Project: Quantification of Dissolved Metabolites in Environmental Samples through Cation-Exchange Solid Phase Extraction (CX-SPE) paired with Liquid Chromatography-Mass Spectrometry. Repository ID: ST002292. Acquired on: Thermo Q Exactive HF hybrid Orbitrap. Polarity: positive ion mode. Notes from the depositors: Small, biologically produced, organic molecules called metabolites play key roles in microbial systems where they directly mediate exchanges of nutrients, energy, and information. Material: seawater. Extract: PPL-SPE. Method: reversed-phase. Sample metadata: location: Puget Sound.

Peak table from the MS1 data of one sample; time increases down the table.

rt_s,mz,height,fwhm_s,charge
763,431.385,2.1e5,3,1
763,384.348,1.4e5,3,1
763,408.309,9.3e4,3,1
763,198.186,7.1e4,4,-
763,209.154,1.2e5,3,-
763,124.041,7.7e4,9,-
764,95.050,1.6e5,2,-
764,181.015,7.2e4,3,-
764,339.346,2.0e5,16,-
764,410.363,9.4e4,4,1
765,326.379,1.0e5,11,-
765,181.014,7.1e4,1,-
765,102.092,1.8e5,7,-
766,95.050,1.6e5,5,-
767,211.985,6.5e4,429,-
768,534.438,7.3e4,3,1
768,188.564,2.7e5,8,-
768,420.369,2.2e5,3,1
768,181.015,6.8e4,3,-
769,324.327,9.1e4,4,-
771,102.092,1.5e5,1,-
772,181.014,7.6e4,1,-
772,386.342,2.9e5,4,1
772,490.411,1.2e5,3,1
772,378.222,9.5e4,5,-
773,188.564,2.5e5,1,-
773,326.379,1.5e5,5,1
773,181.015,7.3e4,2,-
775,102.092,1.5e5,4,-
775,416.338,1.0e5,4,-
775,124.041,7.2e4,8,-
775,181.015,6.4e4,2,-
775,421.293,2.2e5,4,1
775,371.316,9.2e4,3,-
776,102.092,1.7e5,6,-
777,446.385,1.3e5,3,1
778,288.039,7.1e4,169,-
778,181.014,6.7e4,2,-
780,188.564,2.4e5,9,-
781,111.021,4.6e5,15,-
781,181.015,6.9e4,3,-
782,181.015,8.7e4,2,-
783,188.564,2.4e5,14,-
783,102.092,1.6e5,6,-
783,510.280,3.2e5,3,1
783,95.050,1.4e5,20,-
783,555.338,1.0e5,3,1
783,527.307,8.1e4,3,1
784,111.021,4.6e5,3,-
784,360.324,1.1e5,3,-
785,422.295,2.1e5,3,1
785,209.077,1.0e5,51,-
785,237.661,8.6e4,4,-
785,453.293,7.5e4,3,-
785,303.305,7.0e4,4,-
785,321.316,4.2e5,3,1
785,383.400,1.8e5,3,1
785,463.321,1.3e5,3,1
785,216.097,1.2e5,187,-
785,94.546,1.1e5,10,-
785,242.199,7.5e4,3,-
785,465.269,7.5e4,4,-
785,270.701,6.5e4,2,-
785,105.045,1.1e5,323,-
785,181.014,8.6e4,3,-
785,124.041,8.2e4,7,-
785,222.544,7.5e4,7,-
785,282.280,6.5e4,7,-
786,111.021,4.3e5,5,-
786,111.541,2.7e5,11,-
786,143.061,2.3e5,296,-
786,413.267,1.7e5,3,1
786,436.343,1.6e5,3,1
786,130.534,1.6e5,183,-
787,392.238,2.5e5,3,1
788,628.196,2.8e5,3,1
788,224.012,9.1e4,219,-
788,124.042,7.3e4,2,-
789,199.014,6.5e4,321,-
791,326.840,7.1e4,93,-
791,104.037,6.7e4,215,-
792,95.050,1.3e5,12,-
792,94.546,1.2e5,9,-
792,181.015,9.1e4,11,-
793,423.309,1.7e5,3,1
793,352.358,7.3e4,7,-
793,111.021,5.0e5,15,-
793,492.427,6.8e4,3,1
795,138.996,1.3e5,338,-
796,114.559,9.9e4,40,-
797,188.564,2.1e5,3,-
798,448.401,6.6e4,3,1
800,102.092,1.5e5,1,-
802,94.546,1.2e5,7,-
803,188.564,2.1e5,3,-
804,91.030,1.6e5,34,-
805,124.041,7.0e4,9,-
805,95.050,1.2e5,8,-
807,188.564,1.9e5,1,-
807,102.092,1.6e5,43,-
